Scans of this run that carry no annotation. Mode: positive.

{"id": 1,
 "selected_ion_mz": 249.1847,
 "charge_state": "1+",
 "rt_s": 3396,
 "peak_list": {"232.0740": 100,"162.0610": 85,"203.9821": 76,"80.9510": 65,"56.9150": 61,"84.0230": 47,"105.1160": 43,"99.0340": 40,"79.0010": 38,"161.0900": 35}}

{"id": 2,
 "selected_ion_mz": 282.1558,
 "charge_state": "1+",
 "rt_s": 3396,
 "peak_list": {"225.1470": 100,"222.0130": 45,"57.0150": 44,"267.9441": 40,"72.9950": 38,"71.0570": 31,"239.9551": 29,"90.9720": 25,"88.9480": 24,"265.9170": 23}}

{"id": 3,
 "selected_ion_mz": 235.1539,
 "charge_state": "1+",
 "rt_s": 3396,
 "peak_list": {"56.9761": 100,"179.0741": 88,"123.1240": 10,"217.1810": 7,"219.0410": 4,"95.0681": 4,"161.1990": 3,"101.1060": 3,"80.9900": 3,"121.0621": 3}}

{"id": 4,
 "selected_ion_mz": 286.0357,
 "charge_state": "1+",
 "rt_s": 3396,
 "peak_list": {"219.0090": 100,"56.9470": 83,"162.9830": 78,"85.0210": 51,"160.9000": 48,"269.7960": 45,"244.9341": 44,"217.0140": 43,"145.0250": 41,"270.1170": 35}}

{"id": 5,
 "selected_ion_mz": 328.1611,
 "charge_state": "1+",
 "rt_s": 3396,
 "peak_list": {"239.0810": 100,"221.0740": 98,"225.0231": 38,"98.9950": 19,"72.9900": 14,"56.9690": 8,"233.9950": 7,"153.0580": 7,"91.0190": 6,"227.0290": 6}}

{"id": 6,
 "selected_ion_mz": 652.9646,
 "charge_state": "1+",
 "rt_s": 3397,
 "peak_list": {"554.9431": 100,"470.9720": 50,"513.0990": 47,"555.2550": 38,"586.8790": 34,"585.2630": 30,"402.8571": 29,"530.8930": 29,"516.8240": 28,"527.8600": 27}}

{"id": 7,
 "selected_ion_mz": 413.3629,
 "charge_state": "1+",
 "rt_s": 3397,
 "peak_list": {"56.9580": 100,"70.9740": 94,"301.0930": 77,"85.0991": 69,"129.0711": 68,"111.1390": 66,"101.0740": 37,"189.1291": 29,"202.0810": 23,"312.8280": 22}}

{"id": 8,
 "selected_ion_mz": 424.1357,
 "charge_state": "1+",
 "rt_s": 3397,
 "peak_list": {"99.0281": 100,"142.0560": 7,"351.8500": 6,"57.0460": 6,"239.0401": 5,"101.0341": 5,"156.8291": 4,"85.0410": 4,"357.8151": 4,"352.3280": 4}}

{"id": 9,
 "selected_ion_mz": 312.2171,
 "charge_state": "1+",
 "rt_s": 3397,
 "peak_list": {"240.0121": 100,"222.1020": 80,"225.9890": 38,"224.9940": 35,"239.0070": 30,"221.0560": 29,"72.9881": 19,"57.0071": 17,"90.9520": 14,"249.0430": 9}}

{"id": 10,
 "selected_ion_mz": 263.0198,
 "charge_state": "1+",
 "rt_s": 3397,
 "peak_list": {"162.9760": 100,"219.0260": 90,"145.0290": 80,"217.0701": 64,"244.9930": 60,"81.1021": 55,"123.0720": 54,"57.0130": 43,"135.0040": 41,"160.9490": 40}}

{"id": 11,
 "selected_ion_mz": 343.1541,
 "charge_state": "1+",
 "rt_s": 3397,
 "peak_list": {"163.0140": 100,"73.0351": 87,"90.9911": 61,"105.0840": 40,"326.8140": 25,"325.2050": 21,"327.2070": 18,"74.0190": 15,"243.0241": 14,"83.0330": 13}}

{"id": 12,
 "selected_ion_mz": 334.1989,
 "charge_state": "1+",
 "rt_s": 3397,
 "peak_list": {"123.0331": 100,"193.1381": 100,"202.1091": 78,"145.1041": 45,"143.0311": 40,"111.0351": 39,"234.2181": 39,"306.2751": 34,"83.1151": 31,"81.0860": 30}}

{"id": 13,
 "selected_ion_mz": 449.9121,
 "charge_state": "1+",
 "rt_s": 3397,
 "peak_list": {"99.0430": 100,"210.9620": 68,"208.7871": 47,"73.0320": 28,"449.9081": 26,"132.9981": 23,"320.9430": 22,"285.0170": 22,"362.0391": 20,"89.0350": 18}}

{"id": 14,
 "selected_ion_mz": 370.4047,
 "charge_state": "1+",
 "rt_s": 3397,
 "peak_list": {"299.9730": 100,"166.9570": 93,"149.0090": 81,"149.9980": 57,"168.1010": 45,"356.7480": 33,"327.9550": 31,"298.9580": 28,"370.4000": 28,"281.9830": 24}}

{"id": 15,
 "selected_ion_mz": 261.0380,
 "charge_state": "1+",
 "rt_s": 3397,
 "peak_list": {"159.8931": 100,"216.2050": 31,"243.1720": 31,"170.1000": 29,"172.9961": 28,"149.0571": 27,"57.0030": 26,"219.1390": 25,"215.8581": 25,"163.1620": 18}}

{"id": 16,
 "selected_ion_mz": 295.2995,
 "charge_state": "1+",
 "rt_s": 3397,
 "peak_list": {"225.0661": 100,"90.9390": 27,"73.0971": 23,"226.9901": 19,"56.9440": 4,"229.0550": 3}}

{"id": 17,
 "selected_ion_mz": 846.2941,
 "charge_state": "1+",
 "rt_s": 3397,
 "peak_list": {"239.1331": 100,"224.9930": 91,"220.9990": 71,"298.9790": 56,"295.1060": 51,"166.8460": 30,"529.3920": 29,"504.4110": 25,"184.0751": 25,"611.8520": 21}}

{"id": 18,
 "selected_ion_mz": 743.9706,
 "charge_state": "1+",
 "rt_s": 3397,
 "peak_list": {"511.8770": 100,"620.8870": 79,"538.8850": 47,"427.7100": 40,"325.8851": 40,"107.8610": 37,"496.9200": 34,"572.2891": 34,"682.1680": 34,"469.8721": 33}}

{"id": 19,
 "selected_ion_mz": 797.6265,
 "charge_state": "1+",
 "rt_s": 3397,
 "peak_list": {"184.0470": 100,"184.9520": 14,"166.0520": 9,"86.0560": 8,"579.9070": 7,"371.2271": 6,"578.1090": 6,"771.5740": 6,"631.4921": 5,"689.1240": 5}}

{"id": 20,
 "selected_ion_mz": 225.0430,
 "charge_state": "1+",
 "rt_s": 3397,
 "peak_list": {"139.9131": 100,"149.9770": 85,"117.9540": 80,"121.9530": 74,"149.0031": 72,"196.0890": 37,"73.0291": 26,"92.9270": 24,"178.0570": 22,"209.8420": 20}}

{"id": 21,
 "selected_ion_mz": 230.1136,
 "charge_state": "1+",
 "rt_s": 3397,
 "peak_list": {"100.1091": 100,"184.1591": 69,"109.0180": 54,"202.0081": 54,"170.0880": 51,"156.1430": 45,"70.0440": 45,"101.0281": 44,"55.0591": 43,"114.1230": 42}}

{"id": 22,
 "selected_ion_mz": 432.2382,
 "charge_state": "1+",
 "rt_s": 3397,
 "peak_list": {"119.0420": 100,"361.9331": 32,"135.1260": 27,"98.9810": 25,"361.1500": 25,"359.8531": 17,"68.9830": 17,"337.3721": 13,"107.0570": 9,"132.9741": 9}}

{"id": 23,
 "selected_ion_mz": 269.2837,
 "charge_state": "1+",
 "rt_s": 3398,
 "peak_list": {"99.0820": 100,"57.0020": 7,"69.0151": 5,"81.0700": 4,"83.1100": 4,"125.1050": 4,"96.9840": 3,"71.0070": 3,"213.1731": 3,"153.0220": 3}}

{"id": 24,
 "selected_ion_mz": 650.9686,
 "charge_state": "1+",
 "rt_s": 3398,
 "peak_list": {"551.0160": 100,"466.9680": 52,"481.9191": 36,"425.2760": 17,"424.8770": 15,"582.9750": 14,"641.8781": 14,"382.7010": 13,"154.9480": 12,"91.0290": 11}}

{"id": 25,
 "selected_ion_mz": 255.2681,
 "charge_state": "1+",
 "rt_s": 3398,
 "peak_list": {"56.9571": 100,"69.0780": 63,"71.0071": 37,"142.0291": 31,"198.9830": 30,"135.0340": 26,"54.9751": 25,"121.1320": 25,"125.0440": 24,"88.1111": 24}}

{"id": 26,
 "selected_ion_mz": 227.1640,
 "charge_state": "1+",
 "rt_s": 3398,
 "peak_list": {"54.9880": 100,"72.9560": 21,"95.0440": 3,"100.1051": 3,"209.1770": 3,"107.0380": 3,"56.9730": 2}}

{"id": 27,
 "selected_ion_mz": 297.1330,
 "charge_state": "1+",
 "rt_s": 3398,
 "peak_list": {"227.0331": 100,"54.9180": 36,"91.0740": 27,"224.9470": 25,"73.0080": 25,"56.9630": 20,"81.0651": 19,"226.0150": 18,"71.0291": 13,"68.9260": 11}}

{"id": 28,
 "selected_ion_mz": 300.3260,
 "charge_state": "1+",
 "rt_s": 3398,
 "peak_list": {"56.9940": 100,"282.0300": 69,"71.0341": 59,"123.1051": 32,"111.0160": 32,"215.9100": 31,"88.9960": 31,"283.9810": 26,"239.7351": 23,"205.1701": 22}}

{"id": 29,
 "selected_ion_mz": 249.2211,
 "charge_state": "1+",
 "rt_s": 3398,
 "peak_list": {"193.2060": 100,"161.1281": 92,"56.9891": 67,"118.0991": 49,"59.0310": 33,"137.0990": 25,"175.1670": 23,"132.9841": 20,"231.1160": 19,"157.0160": 19}}

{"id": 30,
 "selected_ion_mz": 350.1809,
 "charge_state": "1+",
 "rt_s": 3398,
 "peak_list": {"171.0880": 100,"228.9801": 79,"229.9270": 78,"143.0510": 73,"99.0160": 65,"332.2740": 60,"147.0860": 53,"164.0220": 43,"148.0310": 41,"161.0301": 36}}

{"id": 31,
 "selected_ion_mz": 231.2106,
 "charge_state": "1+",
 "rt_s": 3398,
 "peak_list": {"189.0240": 100,"56.9540": 80,"109.1140": 69,"104.9501": 67,"213.9951": 64,"212.9040": 56,"203.1450": 52,"143.1091": 49,"175.1500": 47,"70.0121": 46}}

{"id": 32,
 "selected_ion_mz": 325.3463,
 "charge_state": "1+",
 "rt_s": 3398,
 "peak_list": {"56.9870": 100,"97.0431": 62,"83.0070": 48,"71.1011": 39,"95.1170": 37,"69.0600": 36,"85.0800": 34,"54.9950": 31,"123.0670": 23,"109.1360": 21}}

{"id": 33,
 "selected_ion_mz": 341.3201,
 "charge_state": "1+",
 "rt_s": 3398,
 "peak_list": {"99.0561": 100,"90.9470": 61,"72.9691": 56,"324.8190": 15,"325.2001": 13,"71.0850": 5,"81.0681": 4,"269.0921": 4,"58.0521": 4,"229.1910": 3}}

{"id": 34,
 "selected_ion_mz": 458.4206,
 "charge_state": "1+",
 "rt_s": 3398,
 "peak_list": {"127.1660": 100,"203.0550": 56,"181.1120": 54,"199.1730": 46,"88.0400": 29,"209.0601": 25,"132.9491": 23,"315.3161": 19,"189.0470": 19,"109.0491": 18}}

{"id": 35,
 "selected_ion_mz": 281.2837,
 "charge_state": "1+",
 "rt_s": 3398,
 "peak_list": {"267.0540": 100,"72.9641": 61,"264.9470": 50,"91.0230": 50,"57.0390": 44,"151.0760": 35,"69.0790": 28,"148.9791": 27,"150.0000": 25,"83.0250": 20}}

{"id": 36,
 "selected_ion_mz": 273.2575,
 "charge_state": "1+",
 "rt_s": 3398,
 "peak_list": {"255.1501": 100,"57.0070": 57,"95.0570": 51,"230.9880": 50,"174.9110": 49,"69.0180": 48,"137.0291": 42,"121.0740": 39,"215.2170": 33,"245.0631": 32}}

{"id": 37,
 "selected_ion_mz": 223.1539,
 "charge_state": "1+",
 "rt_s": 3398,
 "peak_list": {"148.9830": 100,"73.0161": 20,"91.0080": 18,"93.0370": 11,"75.0450": 10,"209.0580": 7,"176.9451": 6,"109.0611": 6,"44.9260": 5,"107.1120": 3}}

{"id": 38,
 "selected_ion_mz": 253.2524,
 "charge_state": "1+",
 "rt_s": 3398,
 "peak_list": {"197.0590": 100,"141.0430": 73,"99.0230": 68,"56.9720": 53,"109.0190": 33,"179.1920": 31,"95.0301": 28,"123.0920": 18,"69.0961": 18,"83.0301": 17}}

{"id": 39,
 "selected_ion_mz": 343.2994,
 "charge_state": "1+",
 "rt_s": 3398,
 "peak_list": {"163.0920": 100,"105.0380": 47,"73.0181": 43,"90.9590": 40,"254.9871": 18,"99.0050": 16,"100.8671": 8,"327.0410": 8,"93.0020": 8,"207.1030": 7}}

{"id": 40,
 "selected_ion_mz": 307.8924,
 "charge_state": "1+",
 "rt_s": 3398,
 "peak_list": {"100.9721": 100,"90.9841": 49,"121.0610": 45,"122.0660": 32,"58.8911": 30,"115.0741": 24,"56.9560": 23,"247.9791": 22,"261.8350": 21,"298.1450": 16}}

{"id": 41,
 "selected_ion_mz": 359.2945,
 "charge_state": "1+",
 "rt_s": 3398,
 "peak_list": {"99.0120": 100,"100.0711": 39,"270.1100": 11,"91.1150": 6,"269.0990": 6,"73.0571": 5,"341.0251": 5,"81.0660": 4,"55.8980": 3,"177.1210": 3}}

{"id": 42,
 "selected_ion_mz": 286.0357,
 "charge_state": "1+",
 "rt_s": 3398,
 "peak_list": {"159.9190": 100,"268.9070": 79,"99.0530": 58,"142.0450": 55,"215.9471": 54,"143.1560": 33,"56.9720": 32,"144.1360": 31,"243.9660": 26,"170.0380": 23}}

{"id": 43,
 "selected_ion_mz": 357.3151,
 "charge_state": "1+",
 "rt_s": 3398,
 "peak_list": {"286.9450": 100,"73.0290": 87,"91.0560": 69,"93.0940": 35,"284.9630": 33,"99.0040": 23,"74.9350": 20,"286.2400": 16,"97.0061": 15,"268.9311": 14}}

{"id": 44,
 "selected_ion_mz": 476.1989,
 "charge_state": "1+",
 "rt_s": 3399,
 "peak_list": {"372.1040": 100,"238.9890": 73,"226.8371": 71,"223.1400": 69,"149.0151": 67,"298.0980": 67,"228.0160": 61,"240.0891": 58,"221.0790": 57,"241.0031": 56}}

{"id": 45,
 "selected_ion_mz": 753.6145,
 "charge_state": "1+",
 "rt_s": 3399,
 "peak_list": {"184.0220": 100,"184.9991": 28,"570.6510": 13,"185.9821": 10,"86.1140": 6,"572.5130": 5,"243.9690": 4,"484.1100": 4,"561.9540": 3,"352.0870": 3}}

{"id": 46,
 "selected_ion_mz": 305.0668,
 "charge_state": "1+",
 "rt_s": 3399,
 "peak_list": {"219.0130": 100,"162.9680": 80,"244.9870": 57,"163.9140": 51,"145.0520": 48,"160.9780": 47,"216.9330": 34,"111.0681": 34,"173.0020": 27,"68.9780": 23}}

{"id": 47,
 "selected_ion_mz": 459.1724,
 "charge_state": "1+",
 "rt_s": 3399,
 "peak_list": {"225.0670": 100,"300.0130": 95,"239.1370": 78,"221.0550": 60,"240.0900": 54,"149.0540": 53,"299.0180": 38,"226.2740": 38,"225.9190": 36,"167.1230": 35}}

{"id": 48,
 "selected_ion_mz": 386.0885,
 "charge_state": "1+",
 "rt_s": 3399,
 "peak_list": {"227.0381": 100,"246.0710": 73,"161.9651": 52,"241.0440": 49,"225.0370": 47,"239.1110": 39,"148.9920": 33,"221.0580": 30,"301.1470": 28,"222.9740": 25}}

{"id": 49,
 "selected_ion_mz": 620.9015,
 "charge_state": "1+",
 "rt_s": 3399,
 "peak_list": {"538.8190": 100,"427.4670": 97,"511.7090": 85,"412.7810": 77,"454.6870": 64,"469.6691": 56,"430.8811": 56,"525.8281": 54,"496.7730": 47,"404.7380": 46}}

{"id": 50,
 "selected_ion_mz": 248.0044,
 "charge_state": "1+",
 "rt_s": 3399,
 "peak_list": {"163.8840": 100,"219.9821": 81,"230.0770": 70,"115.8971": 66,"161.9890": 46,"133.9541": 36,"188.0160": 35,"135.9830": 32,"123.1140": 28,"107.0770": 27}}

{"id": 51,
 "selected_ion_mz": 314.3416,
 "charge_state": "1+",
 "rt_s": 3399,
 "peak_list": {"225.1411": 100,"54.9001": 83,"91.0291": 76,"81.1161": 46,"92.0080": 44,"148.9510": 36,"150.0130": 25,"99.0831": 14,"56.9601": 6,"226.0260": 5}}

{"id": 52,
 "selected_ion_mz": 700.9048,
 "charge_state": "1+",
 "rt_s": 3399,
 "peak_list": {"239.0260": 100,"225.0520": 39,"221.0420": 38,"239.9540": 38,"225.8881": 34,"301.1430": 34,"300.0651": 31,"299.0110": 31,"221.9861": 26,"229.1160": 25}}

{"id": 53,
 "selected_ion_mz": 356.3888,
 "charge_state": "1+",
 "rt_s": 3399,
 "peak_list": {"286.0820": 100,"72.9421": 81,"90.9871": 55,"285.0190": 40,"73.9781": 30,"269.8180": 24,"91.9991": 23,"56.9451": 19,"161.1191": 13,"187.0431": 12}}

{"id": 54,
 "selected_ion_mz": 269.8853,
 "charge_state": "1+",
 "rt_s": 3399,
 "peak_list": {"99.0320": 100,"100.0500": 58,"227.9380": 44,"54.9701": 26,"228.2890": 21,"200.0250": 19,"197.8780": 13,"210.1110": 10,"198.9250": 9,"57.0210": 8}}

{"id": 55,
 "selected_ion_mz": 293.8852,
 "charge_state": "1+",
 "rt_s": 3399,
 "peak_list": {"221.0161": 100,"161.0380": 42,"56.9440": 37,"202.9781": 33,"232.9840": 30,"238.1060": 26,"156.9291": 23,"123.0090": 22,"171.0360": 21,"101.0731": 17}}

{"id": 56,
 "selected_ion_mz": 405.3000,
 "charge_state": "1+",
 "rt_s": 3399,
 "peak_list": {"148.9850": 100,"71.0900": 75,"298.0160": 37,"302.0100": 31,"225.0500": 30,"223.1320": 28,"225.8810": 26,"227.0410": 26,"90.9480": 23,"228.2140": 23}}

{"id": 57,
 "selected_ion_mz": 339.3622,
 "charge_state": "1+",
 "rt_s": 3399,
 "peak_list": {"56.9171": 100,"71.0140": 41,"84.9570": 35,"68.9811": 24,"121.1620": 23,"54.9870": 22,"95.1261": 20,"133.1660": 20,"228.9170": 16,"243.7830": 15}}

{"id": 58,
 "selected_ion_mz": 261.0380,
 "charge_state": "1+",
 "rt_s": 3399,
 "peak_list": {"218.9491": 100,"162.9521": 99,"145.0000": 75,"217.0160": 55,"161.9730": 44,"160.8820": 36,"245.0350": 35,"171.9231": 21,"217.8920": 18,"161.1860": 18}}

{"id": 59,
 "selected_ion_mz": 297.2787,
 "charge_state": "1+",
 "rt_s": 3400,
 "peak_list": {"227.0710": 100,"225.0260": 52,"72.9951": 32,"57.0080": 28,"283.0511": 27,"226.0250": 25,"91.0930": 24,"229.0631": 19,"69.0080": 16,"81.0530": 16}}

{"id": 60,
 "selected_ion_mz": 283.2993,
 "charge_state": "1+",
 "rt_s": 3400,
 "peak_list": {"142.0750": 100,"88.0430": 34,"54.9250": 11}}

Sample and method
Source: Homo sapiens
Mass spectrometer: Orbitrap Eclipse
Sample: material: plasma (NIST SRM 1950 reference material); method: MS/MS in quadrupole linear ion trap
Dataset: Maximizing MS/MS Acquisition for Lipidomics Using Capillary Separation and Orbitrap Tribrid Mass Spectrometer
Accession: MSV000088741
